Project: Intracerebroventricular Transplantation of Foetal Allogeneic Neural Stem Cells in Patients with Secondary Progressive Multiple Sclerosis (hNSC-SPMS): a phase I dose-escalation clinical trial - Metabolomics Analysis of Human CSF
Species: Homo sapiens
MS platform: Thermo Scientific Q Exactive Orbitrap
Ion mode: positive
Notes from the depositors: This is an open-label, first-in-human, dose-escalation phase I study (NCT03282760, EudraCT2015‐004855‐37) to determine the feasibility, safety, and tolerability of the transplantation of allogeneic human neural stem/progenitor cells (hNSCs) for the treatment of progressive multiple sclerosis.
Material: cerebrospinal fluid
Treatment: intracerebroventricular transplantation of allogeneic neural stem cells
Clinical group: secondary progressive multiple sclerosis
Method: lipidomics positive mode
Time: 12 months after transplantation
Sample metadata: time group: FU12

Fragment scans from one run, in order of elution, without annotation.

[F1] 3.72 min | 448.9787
**Dominant** 79.2413 122.3191 151.6400 152.4117 158.4027 202.9706 323.6197 345.7024 375.7824 394.5869

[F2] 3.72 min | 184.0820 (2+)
**Dominant** 119.0191 137.0297
**Major** 142.0350
**Minor** 65.8599 100.1123 126.2055 137.0398 160.0456 161.0666 179.0765
**Trace** 56.1180 77.5223 84.2575 108.6897 125.3799

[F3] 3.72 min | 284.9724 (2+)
**Dominant** 225.0434 227.0418
**Major** 52.7094 62.9287 77.8945 80.0775 128.6541 136.7593 225.0645

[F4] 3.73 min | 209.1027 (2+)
**Dominant** 135.0805
**Major** 149.0233
**Minor** 107.0495 167.0552

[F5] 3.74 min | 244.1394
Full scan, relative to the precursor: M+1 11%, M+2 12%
**Dominant** 119.0194 137.0299 142.0350 161.0658 179.0769
**Major** 160.0458
**Minor** 68.0342 131.9716

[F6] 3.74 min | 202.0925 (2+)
**Dominant** 160.0454 178.0557
**Major** 142.0347
**Minor** 51.0981 51.3535 51.8303 90.9209 99.0578 119.0191 136.0459 137.0292 149.7488 165.3727

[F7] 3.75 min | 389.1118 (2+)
**Dominant** 52.6514 57.3329 83.8920 171.8191 198.5662 270.2739 310.0427 338.2588 365.2635

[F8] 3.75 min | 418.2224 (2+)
**Dominant** 135.0804 191.1067 209.1177
**Major** 117.0548
**Minor** 65.9262 105.3348 107.5936 124.5415 151.5657 173.0960 241.1759 245.1243 424.8036

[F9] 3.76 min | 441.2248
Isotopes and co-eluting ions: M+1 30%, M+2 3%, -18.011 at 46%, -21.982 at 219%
**Dominant** 177.9241 441.2222
**Major** 84.0905 94.9555 135.0812 180.1921 280.0250 387.1653

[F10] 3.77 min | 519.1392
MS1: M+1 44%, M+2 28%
**Dominant** 80.1060 87.9638 105.8544 299.0622

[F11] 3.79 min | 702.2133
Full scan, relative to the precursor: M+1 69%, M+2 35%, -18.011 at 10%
**Dominant** 57.0596 79.0332 115.9710 386.4514

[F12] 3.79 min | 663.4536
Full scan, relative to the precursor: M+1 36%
**Dominant** 90.0444 219.9505 303.3434 308.8736 347.1871 462.8624 484.8435 624.8663

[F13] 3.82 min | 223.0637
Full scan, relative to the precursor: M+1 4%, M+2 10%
**Dominant** 223.0637
**Major** 97.1196 159.1626 207.0323

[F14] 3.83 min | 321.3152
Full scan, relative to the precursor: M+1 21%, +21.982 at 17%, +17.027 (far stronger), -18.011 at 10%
**Dominant** 67.0787 71.9672 86.0414 86.0961 154.1247 210.8861 299.1659

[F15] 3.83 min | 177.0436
**Dominant** 104.9892 127.0081 144.8097

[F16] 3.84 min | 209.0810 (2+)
**Dominant** 135.0805
**Major** 149.0234
**Minor** 107.0496 167.0554

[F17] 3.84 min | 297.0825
**Dominant** 256.2645 283.0298
**Major** 266.9997 281.0491
**Minor** 54.9669 58.0585 91.0581 163.0446 225.0425

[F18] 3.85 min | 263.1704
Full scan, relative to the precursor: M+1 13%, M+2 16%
**Dominant** 119.0190 137.0294 161.0399 161.0659 179.0757
**Major** 179.0516
**Minor** 143.1862 179.0883 179.8917 180.9929

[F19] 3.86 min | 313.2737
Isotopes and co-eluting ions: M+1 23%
**Dominant** 60.5076 64.1442 74.4403 83.7761 84.5399 87.3464 92.4167 150.0164 175.5513 203.0099 210.1664 228.4721

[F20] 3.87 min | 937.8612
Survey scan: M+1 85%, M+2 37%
**Dominant** 67.9170 71.8835 72.0026 74.1089 225.1075 371.9349 379.0567 630.9243 722.9089 744.3651

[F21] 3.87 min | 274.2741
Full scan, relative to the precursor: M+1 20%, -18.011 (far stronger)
**Dominant** 225.9834 274.2779
**Major** 60.9149 78.0904 136.8524

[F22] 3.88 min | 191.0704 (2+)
**Dominant** 149.0234
**Major** 135.0804
**Minor** 107.0494 167.0558

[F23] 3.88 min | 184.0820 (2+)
**Dominant** 119.0193 137.0295
**Major** 142.0349 160.0457
**Minor** 52.6826 53.5545 54.0042 70.9847 75.3356 94.3240 94.3898 101.1152 101.7651 106.6364 114.3337 115.0317 121.3824 179.0769

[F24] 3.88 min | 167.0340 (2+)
**Dominant** 149.0234
**Minor** 169.0351

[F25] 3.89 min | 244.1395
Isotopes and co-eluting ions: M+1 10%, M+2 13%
**Dominant** 119.0190 137.0296 142.0352 161.0658 179.0761
**Major** 160.0454
**Minor** 92.9936 159.0698 161.0417

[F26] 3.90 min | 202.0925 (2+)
**Dominant** 160.0455 178.0560
**Major** 142.0349
**Minor** 53.1631 59.7654 61.1595 63.2399 66.9231 69.1043 129.4274
**Trace** 56.8022

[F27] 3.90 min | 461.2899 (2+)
**Dominant** 209.1172
**Major** 110.1544 115.4999 129.1105 135.0804 283.2838 394.1644
**Minor** 85.5596

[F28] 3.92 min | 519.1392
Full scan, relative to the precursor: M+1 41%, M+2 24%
**Dominant** 299.0600
**Major** 53.9655 74.0271 78.9373 112.0865 165.0784 274.3358 284.0475 295.2977 512.8527

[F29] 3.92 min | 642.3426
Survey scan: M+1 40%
**Dominant** 94.2748 155.9416 177.6880 226.6751

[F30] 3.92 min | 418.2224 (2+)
**Dominant** 135.0806 191.1066
**Major** 117.0548 209.1180
**Minor** 51.5671 68.9414 80.2497 153.6726 164.3321 181.1844 268.9608 337.4163 348.0166 358.9588
